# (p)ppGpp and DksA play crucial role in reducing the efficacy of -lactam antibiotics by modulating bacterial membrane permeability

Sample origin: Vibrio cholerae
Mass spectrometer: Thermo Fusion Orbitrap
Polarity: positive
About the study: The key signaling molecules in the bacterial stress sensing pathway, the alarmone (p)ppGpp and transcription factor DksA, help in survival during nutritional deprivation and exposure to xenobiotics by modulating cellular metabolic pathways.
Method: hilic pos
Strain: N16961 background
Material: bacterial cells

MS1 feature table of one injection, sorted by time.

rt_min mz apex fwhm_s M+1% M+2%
5.17 738.8672 1.8e4 7 - -
5.17 423.9212 1.7e4 9 - -
5.17 754.8408 1.7e4 9 - -
5.17 215.0315 1.6e4 7 - -
5.17 291.0216 1.5e4 11 - -
5.17 364.9543 1.4e4 9 - -
5.17 497.8538 9.1e3 9 - -
5.17 440.8840 8.9e3 9 - -
5.20 470.8347 6.5e4 12 - -
5.20 472.8321 4.9e4 12 - -
5.20 300.1918 4.0e4 11 - -
5.20 456.8581 3.6e4 12 - -
5.20 382.9255 3.5e4 12 - -
5.20 530.7905 3.3e4 12 - -
5.20 546.7646 3.1e4 12 - -
5.20 544.7674 2.9e4 12 - -
5.20 528.7933 2.3e4 12 - -
5.20 604.7231 2.2e4 11 - -
5.20 396.1089 2.1e4 7 - -
5.20 548.7618 1.8e4 11 - -
5.20 474.8296 1.8e4 11 - -
5.20 134.1176 1.5e4 11 - -
5.20 622.6943 1.5e4 9 - -
5.20 458.8555 1.5e4 9 - -
5.20 606.7206 1.5e4 9 - -
5.20 400.8976 1.3e4 7 - -
5.20 358.9373 1.3e4 9 - -
5.20 438.8868 1.3e4 9 - -
5.20 696.6268 1.3e4 11 - -
5.20 514.8167 1.3e4 9 - -
5.20 680.6526 1.1e4 9 - -
5.20 512.8193 1.0e4 9 - -
5.20 407.9472 9.1e3 7 - -
5.20 588.7491 8.8e3 9 - -
5.20 432.8699 8.4e3 7 - -
5.20 144.1383 7.9e3 107 - -
5.20 624.6921 6.1e3 9 - -
5.23 144.1020 3.5e4 14 - -
5.23 159.1128 2.3e4 11 - -
5.23 350.3266 1.9e4 299 - -
5.23 620.6972 1.9e4 12 - -
5.23 532.7880 1.7e4 9 - -
5.23 678.6559 1.6e4 11 - -
5.23 602.7260 1.4e4 9 - -
5.23 472.3497 1.4e4 7 - -
5.23 141.1023 1.3e4 9 - -
5.23 305.3032 1.3e4 32 - -
5.23 676.6589 9.2e3 9 - -
5.23 754.5861 8.1e3 11 - -
5.23 525.2808 8.1e3 82 - -
5.23 752.5883 6.8e3 9 - -
5.23 195.1228 6.5e3 36 - -
5.23 664.6798 6.0e3 9 - -
5.26 241.2037 7.1e4 7 - -
5.26 176.1394 3.5e4 12 - -
5.26 156.0422 3.3e4 12 - -
5.26 260.1605 3.1e4 12 - -
5.26 298.1164 1.1e4 9 - -
5.26 209.9962 8.2e3 9 - -
5.26 146.0271 6.3e3 11 - -
5.29 102.0373 8.4e4 14 - -
5.29 186.1601 6.4e4 7 - -
5.29 104.0530 4.3e4 12 - -
5.29 117.1387 2.4e4 119 - -
5.29 360.2130 2.1e4 20 - -
5.29 542.5143 1.8e4 23 - -
5.29 225.9701 1.7e4 12 - -
5.29 120.0479 1.6e4 14 - -
5.29 152.0706 1.4e4 18 - -
5.29 192.1747 1.3e4 46 - -
5.29 620.4417 1.2e4 25 - -
5.29 304.7428 1.2e4 50 - -
5.29 189.8900 1.1e4 44 - -
5.29 361.7124 9.6e3 36 - -
5.29 437.6423 9.4e3 32 - -
5.29 118.0322 7.4e3 9 - -
5.32 244.7870 3.8e4 39 - -
5.32 484.5559 2.7e4 25 - -
5.32 346.1973 2.4e4 9 - -
5.32 408.6261 2.2e4 23 - -
5.32 618.4442 1.7e4 20 - -
5.32 488.5506 1.7e4 28 - -
5.32 299.9027 1.5e4 12 - -
5.32 313.1143 1.3e4 16 - -
5.32 482.5585 1.2e4 20 - -
5.32 283.9288 1.2e4 9 - -
5.32 347.7357 1.1e4 27 - -
5.32 446.5911 1.1e4 18 - -
5.32 692.3768 1.0e4 20 - -
5.32 634.4182 9.7e3 32 - -
5.32 474.5739 9.7e3 20 - -
5.32 530.5350 9.3e3 23 - -
5.32 102.0551 9.3e3 28 - -
5.32 166.0536 8.9e3 18 - -
5.32 694.3742 8.8e3 20 - -
5.32 490.5479 8.1e3 18 - -
5.32 421.6683 8.0e3 37 - -
5.32 271.8059 7.6e3 37 - -
5.32 676.4030 7.4e3 14 - -
5.32 293.1748 6.3e3 45 - -
5.32 564.4806 6.2e3 20 - -
5.35 262.7580 7.1e4 39 - -
5.35 260.7609 7.0e4 41 - -
5.35 181.0972 6.0e4 12 - -
5.35 300.2778 4.9e4 7 35 -
5.35 394.6492 4.5e4 23 - -
5.35 410.6233 4.2e4 23 - -
5.35 246.7840 3.7e4 39 - -
5.35 186.8283 3.6e4 44 - -
5.35 412.6206 3.5e4 23 - -
5.35 264.7554 3.3e4 39 - -
5.35 322.7140 3.2e4 39 - -
5.35 470.5791 3.0e4 23 - -
5.35 486.5531 2.8e4 23 - -
5.35 544.5118 2.5e4 23 - -
5.35 188.8252 2.4e4 43 - -
5.35 472.5765 2.2e4 23 - -
5.35 340.6855 1.9e4 39 - -
5.35 454.6050 1.8e4 23 - -
5.35 452.6077 1.8e4 23 - -
5.35 414.6180 1.8e4 23 - -
5.35 546.5090 1.6e4 23 - -
5.35 378.6752 1.5e4 23 - -
5.35 162.1125 1.5e4 11 - -
5.35 398.6440 1.5e4 27 - -
5.35 558.4886 1.5e4 20 - -
5.35 248.7813 1.4e4 41 - -
5.35 289.7771 1.3e4 25 - -
5.35 380.6723 1.2e4 23 - -
5.35 156.9840 1.1e4 52 - -
5.35 602.4705 1.1e4 20 - -
5.35 376.6780 1.0e4 23 - -
5.35 526.5406 9.8e3 36 - -
5.35 374.6558 9.5e3 18 - -
5.35 298.7258 9.4e3 20 - -
5.35 636.4157 9.4e3 34 - -
5.35 456.6025 9.2e3 37 - -
5.35 191.1038 7.8e3 53 - -
5.35 188.1281 7.4e3 14 - -
5.35 632.4214 7.2e3 14 - -
5.35 382.6699 6.8e3 34 - -
5.35 365.7072 6.5e3 14 - -
5.35 690.3800 6.2e3 18 - -
5.35 838.6431 6.2e3 9 - -
5.35 430.6170 6.0e3 12 - -
5.35 423.6658 6.0e3 9 - -
5.38 336.6907 7.3e4 39 - -
5.38 320.7167 5.5e4 27 - -
5.38 334.6935 4.9e4 37 - -
5.38 338.6880 4.7e4 27 - -
5.38 396.6465 3.6e4 21 - -
5.38 318.7196 3.4e4 37 - -
5.38 468.5818 3.4e4 23 - -
5.38 162.0761 2.8e4 14 - -
5.38 392.6518 2.2e4 23 - -
5.38 246.0972 2.1e4 7 - -
5.38 284.0531 2.0e4 7 - -
5.38 688.1561 1.8e4 7 - -
5.38 466.5844 1.7e4 18 - -
5.38 560.4858 1.6e4 23 - -
5.38 152.1070 1.5e4 9 - -
5.38 528.5374 1.5e4 21 - -
5.38 562.4831 1.2e4 27 - -
5.38 222.7960 1.0e4 39 - -
5.38 324.7114 9.7e3 36 - -
5.38 616.4470 9.6e3 36 - -
5.38 224.7931 9.6e3 43 - -
5.38 448.5882 9.0e3 20 - -
5.38 540.5174 8.1e3 18 - -
5.38 296.7287 8.0e3 18 - -
5.38 306.7399 8.0e3 34 - -
5.38 818.3592 7.9e3 16 - -
5.38 548.5063 7.3e3 28 - -
5.38 370.6612 7.3e3 11 - -
5.38 356.6844 6.4e3 9 - -
5.38 678.4003 6.3e3 16 - -
5.38 221.0423 5.9e3 7 - -
5.38 98.0602 5.8e3 57 - -
5.41 114.8939 6.1e4 48 - -
5.41 96.9219 3.1e4 48 - -
5.41 139.9147 2.1e4 44 - -
5.41 134.0813 1.9e4 11 - -
5.41 98.9190 1.4e4 44 - -
5.41 363.7098 1.3e4 39 - -
5.41 213.8473 1.2e4 53 - -
5.41 372.6585 9.7e3 20 - -
5.41 622.4389 8.7e3 16 - -
5.41 302.7456 8.5e3 37 - -
5.41 266.7531 7.7e3 37 - -
5.41 497.5983 7.5e3 12 - -
5.41 600.4730 6.9e3 16 - -
5.44 172.8514 8.6e3 53 - -
5.44 316.1868 7.3e3 28 - -
5.44 374.2287 7.0e3 14 - -
5.44 255.2431 6.2e3 28 - -
5.44 155.1179 6.1e3 46 - -
5.44 553.3688 6.0e3 11 - -
5.47 262.9719 5.9e4 9 - -
5.47 300.9278 4.8e4 7 - -
5.47 148.0605 4.6e4 12 - -
